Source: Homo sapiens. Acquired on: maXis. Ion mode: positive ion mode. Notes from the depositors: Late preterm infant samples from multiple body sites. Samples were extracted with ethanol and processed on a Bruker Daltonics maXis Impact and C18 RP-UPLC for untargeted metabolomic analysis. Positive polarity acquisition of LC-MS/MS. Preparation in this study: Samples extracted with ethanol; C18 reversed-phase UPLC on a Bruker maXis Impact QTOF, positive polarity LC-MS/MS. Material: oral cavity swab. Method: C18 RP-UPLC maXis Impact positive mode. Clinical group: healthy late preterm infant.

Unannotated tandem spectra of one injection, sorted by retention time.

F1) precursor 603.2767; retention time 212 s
[
  227.061 / 5
  245.072 / 23
  246.076 / 2
  263.083 / 54
  264.086 / 6
  281.093 / 4
  415.169 / 100
  416.172 / 20
  417.173 / 4
  433.180 / 5
]

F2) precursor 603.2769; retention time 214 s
[
  181.050 / 3
  227.061 / 7
  245.072 / 31
  246.075 / 3
  263.083 / 70
  264.087 / 8
  281.093 / 4
  307.156 / 2
  337.109 / 2
  415.169 / 100
  416.173 / 20
  417.173 / 4
  433.180 / 6
]

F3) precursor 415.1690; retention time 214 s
[
  95.051 / 3
  145.069 / 3
  167.072 / 5
  173.060 / 12
  189.045 / 3
  190.063 / 4
  203.072 / 2
  205.088 / 11
  209.052 / 6
  217.087 / 8
  227.062 / 26
  228.066 / 3
  245.072 / 81
  246.077 / 6
  263.083 / 100
  264.086 / 8
  265.086 / 3
  281.094 / 8
  330.115 / 4
  413.175 / 2
  413.248 / 3
  415.172 / 5
]

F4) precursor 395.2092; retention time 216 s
[
  89.063 / 8
  95.050 / 7
  107.049 / 7
  121.066 / 7
  137.060 / 11
  147.046 / 6
  151.041 / 34
  153.054 / 10
  161.099 / 6
  165.091 / 7
  169.054 / 7
  178.062 / 16
  191.114 / 5
  197.044 / 9
  207.107 / 6
  209.119 / 9
  245.076 / 7
  251.130 / 7
  263.085 / 6
  337.164 / 7
  393.196 / 32
  395.207 / 100
]

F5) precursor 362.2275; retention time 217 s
[
  73.031 / 15
  80.057 / 7
  89.061 / 36
  99.085 / 5
  105.035 / 66
  106.037 / 11
  107.048 / 5
  133.086 / 18
  149.062 / 7
  151.073 / 6
  153.093 / 5
  163.077 / 100
  163.113 / 7
  164.080 / 14
  165.090 / 8
  171.107 / 4
  179.113 / 5
  181.051 / 10
  189.111 / 9
  223.138 / 5
  263.086 / 8
  301.098 / 5
]

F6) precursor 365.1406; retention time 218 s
[
  89.063 / 10
  99.047 / 10
  107.050 / 12
  109.064 / 11
  123.080 / 11
  147.118 / 10
  149.060 / 17
  163.114 / 11
  167.073 / 30
  177.112 / 11
  233.094 / 13
  243.103 / 16
  249.148 / 10
  251.124 / 20
  252.131 / 10
  265.144 / 18
  345.184 / 12
  347.183 / 13
  349.168 / 13
  349.206 / 27
  363.191 / 56
  365.142 / 100
]

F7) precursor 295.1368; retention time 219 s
[
  95.088 / 9
  123.045 / 9
  125.062 / 11
  126.055 / 11
  133.104 / 11
  135.082 / 8
  173.096 / 10
  183.083 / 18
  191.087 / 20
  194.075 / 9
  199.074 / 14
  209.097 / 21
  211.078 / 53
  212.078 / 8
  215.027 / 9
  218.071 / 8
  219.082 / 47
  220.087 / 10
  237.093 / 100
  238.095 / 24
  277.127 / 11
  293.127 / 9
]

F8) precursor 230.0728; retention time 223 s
[
  77.041 / 5
  95.051 / 9
  100.993 / 3
  105.035 / 100
  106.039 / 8
  119.003 / 2
  149.062 / 72
  150.065 / 7
  160.993 / 10
  163.029 / 6
  179.003 / 26
  181.039 / 3
  197.014 / 43
  198.018 / 2
  215.025 / 58
  216.028 / 4
]

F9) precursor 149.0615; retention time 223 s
[
  77.041 / 25
  95.051 / 30
  96.055 / 2
  105.037 / 100
  106.040 / 8
  149.061 / 14
]

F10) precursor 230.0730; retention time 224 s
[
  77.041 / 7
  95.050 / 9
  105.036 / 100
  106.039 / 9
  137.014 / 2
  149.061 / 66
  150.065 / 10
  160.993 / 11
  163.029 / 4
  179.003 / 18
  197.014 / 33
  215.025 / 51
  216.030 / 3
]

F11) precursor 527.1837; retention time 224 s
[
  140.048 / 3
  153.057 / 9
  154.063 / 3
  155.072 / 4
  181.051 / 100
  182.055 / 11
  185.083 / 23
  186.087 / 2
  199.063 / 4
  325.096 / 6
  343.108 / 2
]

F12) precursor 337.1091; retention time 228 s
[
  105.033 / 12
  105.072 / 7
  107.087 / 5
  111.084 / 8
  121.066 / 6
  137.063 / 6
  149.096 / 5
  186.064 / 8
  195.068 / 11
  197.013 / 5
  207.150 / 8
  215.026 / 8
  271.064 / 5
  283.087 / 6
  299.060 / 5
  300.199 / 5
  317.074 / 5
  318.207 / 7
  319.193 / 7
  335.157 / 7
  335.188 / 20
  337.108 / 100
]

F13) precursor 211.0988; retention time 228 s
[
  77.041 / 8
  83.052 / 4
  95.051 / 13
  105.036 / 100
  106.040 / 6
  107.087 / 2
  111.045 / 4
  149.061 / 46
  150.066 / 3
]

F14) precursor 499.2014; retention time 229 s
[
  109.067 / 4
  133.089 / 3
  149.060 / 3
  151.041 / 44
  151.073 / 3
  153.058 / 6
  169.052 / 6
  185.082 / 15
  233.081 / 6
  251.132 / 3
  262.131 / 4
  267.124 / 5
  283.154 / 3
  284.145 / 4
  289.103 / 6
  291.161 / 3
  301.100 / 5
  469.260 / 6
  469.752 / 4
  497.244 / 7
  497.278 / 9
  499.200 / 100
]

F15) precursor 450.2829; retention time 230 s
[
  73.029 / 15
  80.057 / 28
  87.048 / 13
  89.062 / 100
  102.070 / 28
  105.035 / 9
  107.087 / 10
  109.103 / 10
  124.083 / 17
  133.086 / 76
  146.098 / 9
  177.113 / 16
  209.083 / 9
  221.142 / 9
  233.082 / 13
  239.131 / 9
  257.069 / 12
  275.084 / 21
  301.099 / 9
  433.224 / 9
  433.266 / 10
  447.242 / 23
]

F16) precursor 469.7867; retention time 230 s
[
  80.057 / 8
  87.046 / 8
  89.061 / 66
  102.068 / 8
  121.027 / 7
  124.082 / 10
  133.088 / 71
  134.090 / 8
  144.078 / 17
  177.115 / 41
  221.139 / 20
  233.080 / 7
  251.085 / 10
  261.115 / 18
  262.126 / 12
  275.084 / 11
  447.249 / 11
  449.257 / 10
  451.267 / 8
  467.267 / 100
  468.237 / 12
  468.274 / 24
]

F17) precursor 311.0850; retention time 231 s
[
  92.051 / 20
  108.046 / 34
  109.049 / 3
  110.061 / 3
  125.060 / 3
  127.052 / 4
  141.055 / 4
  149.062 / 3
  154.063 / 10
  155.071 / 8
  156.013 / 40
  156.079 / 100
  157.016 / 2
  157.082 / 7
  173.060 / 7
  218.025 / 7
  230.083 / 5
  245.106 / 11
  311.085 / 20
]

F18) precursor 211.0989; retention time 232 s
[
  77.041 / 7
  81.070 / 2
  84.964 / 3
  91.057 / 4
  95.051 / 11
  105.035 / 100
  106.039 / 8
  117.037 / 3
  149.062 / 60
  150.065 / 6
  150.094 / 3
  164.115 / 3
]

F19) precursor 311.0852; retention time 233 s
[
  92.052 / 22
  108.046 / 38
  109.049 / 2
  110.062 / 3
  125.060 / 3
  127.052 / 4
  141.055 / 3
  149.061 / 2
  154.063 / 10
  155.070 / 8
  156.013 / 38
  156.079 / 100
  157.016 / 2
  157.081 / 7
  173.060 / 7
  218.026 / 7
  230.083 / 4
  245.106 / 11
  311.085 / 18
]

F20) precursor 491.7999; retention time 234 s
[
  73.032 / 16
  89.062 / 80
  102.070 / 12
  133.088 / 100
  144.081 / 33
  149.060 / 16
  151.079 / 12
  165.089 / 12
  177.092 / 13
  177.117 / 22
  181.050 / 11
  199.076 / 12
  233.079 / 12
  237.091 / 13
  279.148 / 27
  285.071 / 15
  297.153 / 39
  303.147 / 35
  489.208 / 17
  489.277 / 61
  490.248 / 12
  490.280 / 27
]

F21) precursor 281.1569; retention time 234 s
[
  105.038 / 6
  107.051 / 7
  129.072 / 5
  137.060 / 6
  149.025 / 5
  155.085 / 8
  159.120 / 5
  165.070 / 11
  179.082 / 8
  181.070 / 7
  183.083 / 12
  197.062 / 23
  199.076 / 12
  207.081 / 8
  211.078 / 100
  212.081 / 15
  223.078 / 9
  225.093 / 36
  226.098 / 8
  237.094 / 13
  238.100 / 10
  279.143 / 9
]

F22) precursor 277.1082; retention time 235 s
[
  91.054 / 4
  98.976 / 6
  105.033 / 6
  107.088 / 7
  119.075 / 8
  133.099 / 4
  135.085 / 7
  143.088 / 5
  147.117 / 5
  155.085 / 6
  159.118 / 8
  162.094 / 8
  199.078 / 5
  207.082 / 4
  211.077 / 18
  213.094 / 4
  215.026 / 6
  225.094 / 12
  232.173 / 5
  237.092 / 17
  238.097 / 5
  277.108 / 100
]

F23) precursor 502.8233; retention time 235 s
[
  73.031 / 10
  80.056 / 6
  87.045 / 11
  89.062 / 76
  102.069 / 24
  124.083 / 11
  131.072 / 8
  133.088 / 100
  134.091 / 10
  144.079 / 11
  146.094 / 8
  166.093 / 5
  177.115 / 52
  181.047 / 5
  221.138 / 11
  233.082 / 8
  277.109 / 7
  283.179 / 7
  285.071 / 5
  287.151 / 5
  501.215 / 7
  501.269 / 12
]

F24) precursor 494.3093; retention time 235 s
[
  73.032 / 24
  80.056 / 9
  87.046 / 7
  89.061 / 95
  102.070 / 33
  123.047 / 13
  124.083 / 18
  133.088 / 100
  134.091 / 10
  146.094 / 15
  151.041 / 8
  155.103 / 14
  177.114 / 36
  215.026 / 10
  233.079 / 15
  267.061 / 8
  279.139 / 12
  285.068 / 12
  297.152 / 7
  491.227 / 8
  491.267 / 15
  492.267 / 11
]

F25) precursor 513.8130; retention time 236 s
[
  89.062 / 75
  109.103 / 27
  119.088 / 11
  124.081 / 14
  127.037 / 10
  133.088 / 100
  134.092 / 10
  135.119 / 31
  137.098 / 15
  144.080 / 23
  155.107 / 11
  166.092 / 16
  175.149 / 19
  177.114 / 55
  193.161 / 32
  209.155 / 14
  211.172 / 28
  221.141 / 11
  240.117 / 9
  262.128 / 10
  277.103 / 11
  511.252 / 8
]

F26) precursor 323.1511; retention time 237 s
[
  99.045 / 5
  105.036 / 3
  119.087 / 4
  123.082 / 7
  125.061 / 4
  133.105 / 3
  135.080 / 4
  137.060 / 4
  137.096 / 4
  141.093 / 3
  145.100 / 4
  163.116 / 6
  165.093 / 5
  204.141 / 3
  205.124 / 5
  215.025 / 3
  265.093 / 4
  288.202 / 5
  305.193 / 4
  306.210 / 3
  321.172 / 24
  323.152 / 100
]

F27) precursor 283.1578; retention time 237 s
[
  93.073 / 8
  99.045 / 8
  105.035 / 14
  105.072 / 20
  107.051 / 100
  108.054 / 13
  115.057 / 10
  117.071 / 13
  121.067 / 10
  123.045 / 10
  133.066 / 73
  135.119 / 11
  145.066 / 10
  147.082 / 35
  149.025 / 13
  161.097 / 22
  163.114 / 13
  187.113 / 9
  199.077 / 18
  211.078 / 83
  212.084 / 10
  225.094 / 11
]

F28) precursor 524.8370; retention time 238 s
[
  87.046 / 6
  89.062 / 69
  102.070 / 14
  124.082 / 10
  131.073 / 7
  133.088 / 100
  134.091 / 5
  139.078 / 5
  144.080 / 11
  155.110 / 5
  177.113 / 30
  181.051 / 37
  211.136 / 6
  221.139 / 8
  280.158 / 6
  283.120 / 6
  283.178 / 5
  299.089 / 8
  317.096 / 14
  318.128 / 5
  523.195 / 10
  523.266 / 22
]

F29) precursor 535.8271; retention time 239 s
[
  80.057 / 10
  89.062 / 89
  102.069 / 11
  124.084 / 11
  131.072 / 10
  133.088 / 100
  134.090 / 17
  144.080 / 30
  166.088 / 14
  177.115 / 65
  181.052 / 14
  221.143 / 17
  233.081 / 14
  259.092 / 12
  265.168 / 12
  277.101 / 21
  325.135 / 16
  335.189 / 15
  337.108 / 28
  347.172 / 12
  533.298 / 33
  534.296 / 13
]

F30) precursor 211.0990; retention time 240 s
[
  77.042 / 6
  95.051 / 11
  99.049 / 2
  105.035 / 100
  106.038 / 8
  107.087 / 2
  109.063 / 2
  109.101 / 3
  135.082 / 3
  149.061 / 60
  150.063 / 4
  153.095 / 3
]

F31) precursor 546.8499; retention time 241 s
[
  80.058 / 2
  87.047 / 3
  89.062 / 27
  102.068 / 3
  124.082 / 5
  131.072 / 4
  133.088 / 44
  134.091 / 3
  144.080 / 3
  146.096 / 2
  151.120 / 3
  155.104 / 3
  166.091 / 2
  175.098 / 2
  177.114 / 17
  221.140 / 3
  233.083 / 18
  335.191 / 5
  337.109 / 100
  338.113 / 17
  339.112 / 3
  545.294 / 6
]

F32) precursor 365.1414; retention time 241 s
[
  81.073 / 11
  95.052 / 10
  105.036 / 19
  121.069 / 12
  123.083 / 13
  131.091 / 9
  135.084 / 14
  139.115 / 11
  145.105 / 11
  149.063 / 23
  149.099 / 11
  167.067 / 13
  215.022 / 12
  233.073 / 9
  251.131 / 14
  281.114 / 9
  299.084 / 12
  347.189 / 10
  349.201 / 25
  363.185 / 48
  363.220 / 45
  365.146 / 100
]

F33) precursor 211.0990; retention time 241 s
[
  77.042 / 6
  81.073 / 2
  95.052 / 11
  105.036 / 100
  106.039 / 4
  107.089 / 2
  109.066 / 3
  123.011 / 2
  133.102 / 2
  139.016 / 2
  149.062 / 41
  150.065 / 3
  153.095 / 2
]

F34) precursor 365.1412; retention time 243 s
[
  99.045 / 9
  105.036 / 25
  107.088 / 9
  109.067 / 15
  119.087 / 8
  121.064 / 7
  133.102 / 8
  147.081 / 11
  149.061 / 18
  149.097 / 10
  151.038 / 8
  175.078 / 7
  187.104 / 8
  193.129 / 8
  195.109 / 9
  201.096 / 9
  257.078 / 9
  347.232 / 10
  349.206 / 23
  363.185 / 44
  363.221 / 36
  365.142 / 100
]

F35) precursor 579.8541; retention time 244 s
[
  73.031 / 9
  80.057 / 11
  87.046 / 13
  89.062 / 65
  102.070 / 16
  124.083 / 35
  133.087 / 100
  144.079 / 11
  146.096 / 13
  149.061 / 6
  155.101 / 15
  177.115 / 45
  181.055 / 10
  221.136 / 6
  265.143 / 11
  267.158 / 30
  268.080 / 6
  268.160 / 5
  335.182 / 5
  337.108 / 41
  367.142 / 6
  577.265 / 8
]

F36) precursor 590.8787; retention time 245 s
[
  87.047 / 18
  89.062 / 70
  107.051 / 100
  115.041 / 20
  124.083 / 21
  131.050 / 34
  133.052 / 31
  133.088 / 97
  147.083 / 27
  155.101 / 18
  173.059 / 19
  173.098 / 21
  177.114 / 48
  187.114 / 22
  189.128 / 28
  221.141 / 19
  283.174 / 43
  307.174 / 96
  337.103 / 24
  349.182 / 47
  361.186 / 23
  589.324 / 18
]

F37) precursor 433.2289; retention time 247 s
[
  107.050 / 100
  121.068 / 17
  131.050 / 95
  133.066 / 33
  147.082 / 28
  149.063 / 18
  171.084 / 16
  173.061 / 16
  173.099 / 33
  187.116 / 24
  189.130 / 21
  203.072 / 21
  209.120 / 13
  213.129 / 18
  227.124 / 11
  239.094 / 16
  245.142 / 18
  307.177 / 30
  361.187 / 15
  417.230 / 12
  431.205 / 11
  433.227 / 29
]

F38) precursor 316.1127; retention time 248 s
[
  105.035 / 33
  106.039 / 3
  107.051 / 9
  133.065 / 5
  149.062 / 100
  150.065 / 11
  211.078 / 2
]

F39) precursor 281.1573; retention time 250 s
[
  107.051 / 63
  132.060 / 6
  133.066 / 5
  147.082 / 5
  165.072 / 9
  168.062 / 5
  179.088 / 4
  181.067 / 5
  183.082 / 10
  193.067 / 10
  195.083 / 7
  197.062 / 31
  197.098 / 5
  199.076 / 12
  207.080 / 8
  210.070 / 8
  211.078 / 100
  212.082 / 13
  213.092 / 6
  225.094 / 22
  239.111 / 7
  281.161 / 8
]

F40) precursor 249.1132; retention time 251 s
[
  95.051 / 6
  98.977 / 55
  105.045 / 6
  107.051 / 100
  108.054 / 4
  110.977 / 3
  116.987 / 41
  121.066 / 3
  123.084 / 3
  133.067 / 9
  134.998 / 18
  147.080 / 5
  153.008 / 4
  158.999 / 9
  170.070 / 6
  177.009 / 7
  195.020 / 3
  201.044 / 4
  202.057 / 3
  215.031 / 5
]

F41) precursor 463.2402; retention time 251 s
[
  107.051 / 100
  108.054 / 9
  131.051 / 50
  133.066 / 23
  145.066 / 12
  147.083 / 21
  149.061 / 10
  157.066 / 8
  159.083 / 10
  171.082 / 8
  173.062 / 51
  173.098 / 14
  187.114 / 23
  189.130 / 17
  197.061 / 8
  213.130 / 11
  215.073 / 8
  283.173 / 19
  307.174 / 29
  319.174 / 9
  349.186 / 21
  373.185 / 8
]

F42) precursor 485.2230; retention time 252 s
[
  98.978 / 6
  107.051 / 49
  108.053 / 5
  116.986 / 2
  147.081 / 5
  158.998 / 22
  172.040 / 3
  177.010 / 20
  189.129 / 7
  195.021 / 3
  219.020 / 5
  237.030 / 2
  251.098 / 17
  260.103 / 19
  283.174 / 3
  284.175 / 2
  339.133 / 3
  355.121 / 2
  357.143 / 9
  358.145 / 2
  483.262 / 3
  485.223 / 100
]

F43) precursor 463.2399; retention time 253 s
[
  107.051 / 100
  108.054 / 8
  121.067 / 7
  131.051 / 47
  133.067 / 18
  145.066 / 13
  147.082 / 19
  149.062 / 10
  157.066 / 6
  159.082 / 8
  171.082 / 8
  173.062 / 47
  173.098 / 12
  187.114 / 17
  189.130 / 16
  197.062 / 9
  213.129 / 11
  233.083 / 7
  283.174 / 14
  307.173 / 23
  319.174 / 9
  349.184 / 17
]

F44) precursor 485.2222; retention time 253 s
[
  89.063 / 2
  98.977 / 3
  107.052 / 34
  108.054 / 3
  133.070 / 2
  137.064 / 2
  147.083 / 3
  158.999 / 13
  177.009 / 16
  183.105 / 2
  189.131 / 4
  195.022 / 2
  219.021 / 2
  251.098 / 9
  260.102 / 15
  261.108 / 2
  283.176 / 2
  355.124 / 2
  357.141 / 7
  482.259 / 3
  483.262 / 5
  485.223 / 100
]

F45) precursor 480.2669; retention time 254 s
[
  85.031 / 7
  89.062 / 5
  97.029 / 4
  107.051 / 100
  108.055 / 9
  125.097 / 3
  133.066 / 8
  133.088 / 5
  145.052 / 5
  147.082 / 10
  158.999 / 6
  177.009 / 11
  177.115 / 4
  189.129 / 24
  190.133 / 4
  251.093 / 5
  260.101 / 8
  283.174 / 29
  284.176 / 7
  357.146 / 4
  477.253 / 7
  478.265 / 3
]

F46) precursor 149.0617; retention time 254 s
[
  77.041 / 28
  91.055 / 3
  95.051 / 34
  96.053 / 3
  105.036 / 100
  106.040 / 9
  149.062 / 16
]

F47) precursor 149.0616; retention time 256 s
[
  77.041 / 22
  91.056 / 5
  95.051 / 35
  105.037 / 100
  106.043 / 6
  149.061 / 17
]

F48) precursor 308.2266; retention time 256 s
[
  81.073 / 3
  107.086 / 3
  109.103 / 3
  122.063 / 3
  123.070 / 3
  123.082 / 4
  125.097 / 3
  127.116 / 2
  133.102 / 3
  135.080 / 2
  136.077 / 7
  149.097 / 4
  165.131 / 3
  178.125 / 3
  179.132 / 10
  180.138 / 3
  192.140 / 3
  206.158 / 2
  262.220 / 10
  290.216 / 61
  291.221 / 9
  308.227 / 100
]

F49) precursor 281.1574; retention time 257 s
[
  107.051 / 13
  155.086 / 5
  165.072 / 11
  179.087 / 6
  181.067 / 4
  183.083 / 14
  193.066 / 10
  194.074 / 3
  195.083 / 4
  197.062 / 31
  198.067 / 5
  199.078 / 13
  207.082 / 9
  210.070 / 7
  211.078 / 100
  212.081 / 13
  213.092 / 5
  221.097 / 3
  225.094 / 25
  226.097 / 5
  239.110 / 4
  281.158 / 6
]

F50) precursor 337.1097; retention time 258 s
[
  149.062 / 2
  335.188 / 100
  337.109 / 29
]

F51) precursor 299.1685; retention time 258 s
[
  155.087 / 5
  165.071 / 8
  179.087 / 6
  181.066 / 8
  183.082 / 13
  193.068 / 11
  195.082 / 6
  197.062 / 26
  198.066 / 4
  199.078 / 34
  200.082 / 5
  207.082 / 10
  210.071 / 5
  211.078 / 100
  212.081 / 12
  213.092 / 7
  219.084 / 7
  225.093 / 18
  237.094 / 15
  239.109 / 5
  279.141 / 6
  281.155 / 5
]

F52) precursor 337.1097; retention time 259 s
[
  123.081 / 3
  335.188 / 100
  337.110 / 26
]

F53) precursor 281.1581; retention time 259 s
[
  107.051 / 30
  107.087 / 8
  133.069 / 7
  135.083 / 6
  159.084 / 6
  165.072 / 18
  167.091 / 6
  177.094 / 7
  179.088 / 7
  181.066 / 8
  183.083 / 16
  193.068 / 7
  197.063 / 25
  198.069 / 6
  199.076 / 16
  207.083 / 8
  210.071 / 10
  211.077 / 100
  212.080 / 11
  223.079 / 9
  225.093 / 21
  237.091 / 12
]

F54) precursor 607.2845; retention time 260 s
[
  85.030 / 17
  97.031 / 10
  103.041 / 47
  107.051 / 15
  109.031 / 15
  127.041 / 100
  128.043 / 10
  145.051 / 81
  163.061 / 23
  187.063 / 9
  189.129 / 7
  267.163 / 8
  271.084 / 9
  283.173 / 7
  289.098 / 8
  291.162 / 11
  293.177 / 12
  335.185 / 14
  337.108 / 13
  349.180 / 8
  351.220 / 9
  605.305 / 9
]

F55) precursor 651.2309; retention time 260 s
[
  335.188 / 19
  336.192 / 3
  337.110 / 100
  338.113 / 20
  339.115 / 3
]

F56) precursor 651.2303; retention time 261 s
[
  335.188 / 19
  336.191 / 4
  337.110 / 100
  338.113 / 22
  339.117 / 2
]

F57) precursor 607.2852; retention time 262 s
[
  85.031 / 21
  103.041 / 70
  107.051 / 30
  109.030 / 9
  127.041 / 74
  131.050 / 7
  145.052 / 100
  146.054 / 7
  147.083 / 7
  163.062 / 21
  169.052 / 12
  173.061 / 13
  187.062 / 8
  187.114 / 12
  189.129 / 7
  197.062 / 10
  247.085 / 14
  307.173 / 11
  349.185 / 22
  350.188 / 7
  373.184 / 14
  391.197 / 15
]

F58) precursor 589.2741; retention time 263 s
[
  85.030 / 12
  99.046 / 12
  103.040 / 24
  107.050 / 100
  108.055 / 6
  109.030 / 21
  127.041 / 88
  133.066 / 12
  145.052 / 22
  147.082 / 10
  173.063 / 7
  187.062 / 13
  187.115 / 12
  189.130 / 27
  197.059 / 7
  283.171 / 18
  319.172 / 13
  337.107 / 11
  347.170 / 9
  349.183 / 9
  373.185 / 10
  391.200 / 11
]

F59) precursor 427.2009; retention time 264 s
[
  95.088 / 3
  99.047 / 4
  105.036 / 3
  107.088 / 3
  123.082 / 3
  125.060 / 4
  127.112 / 5
  137.099 / 3
  149.064 / 5
  149.098 / 5
  151.078 / 4
  153.092 / 4
  161.098 / 3
  207.107 / 3
  207.141 / 3
  209.079 / 6
  225.112 / 3
  239.090 / 3
  291.117 / 3
  424.256 / 3
  425.220 / 63
  427.201 / 100
]

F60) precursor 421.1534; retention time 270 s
[
  81.072 / 2
  83.088 / 1
  105.072 / 1
  109.104 / 2
  121.103 / 2
  125.097 / 2
  133.104 / 2
  135.121 / 1
  149.063 / 2
  149.135 / 4
  155.109 / 2
  173.120 / 1
  177.128 / 2
  180.993 / 2
  189.115 / 2
  195.141 / 1
  229.145 / 4
  269.111 / 2
  269.179 / 5
  277.221 / 2
  419.246 / 12
  421.153 / 100
]

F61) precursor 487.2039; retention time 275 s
[
  107.051 / 13
  133.066 / 16
  147.045 / 4
  147.082 / 9
  153.056 / 11
  161.097 / 5
  177.056 / 19
  178.064 / 23
  179.072 / 7
  185.098 / 5
  191.072 / 9
  193.086 / 3
  219.104 / 4
  231.105 / 3
  245.081 / 4
  261.113 / 8
  271.100 / 3
  293.118 / 4
  325.148 / 100
  326.151 / 24
  327.154 / 3
  485.243 / 8
]

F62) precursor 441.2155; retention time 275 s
[
  97.103 / 3
  109.102 / 2
  123.082 / 2
  125.097 / 5
  137.099 / 2
  163.110 / 2
  165.093 / 3
  175.098 / 3
  197.080 / 7
  211.095 / 9
  227.130 / 4
  231.124 / 6
  233.082 / 3
  245.142 / 7
  253.108 / 11
  254.112 / 3
  267.126 / 8
  268.129 / 3
  438.252 / 2
  438.283 / 2
  439.212 / 3
  441.216 / 100
]

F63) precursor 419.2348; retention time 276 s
[
  83.088 / 32
  97.103 / 33
  107.087 / 11
  111.082 / 32
  125.098 / 55
  135.082 / 10
  139.078 / 16
  157.088 / 53
  171.103 / 41
  175.099 / 45
  189.115 / 56
  213.114 / 65
  214.115 / 10
  227.130 / 94
  228.135 / 12
  231.126 / 84
  232.129 / 12
  245.141 / 100
  246.145 / 13
  286.134 / 11
  383.211 / 23
  401.224 / 26
]
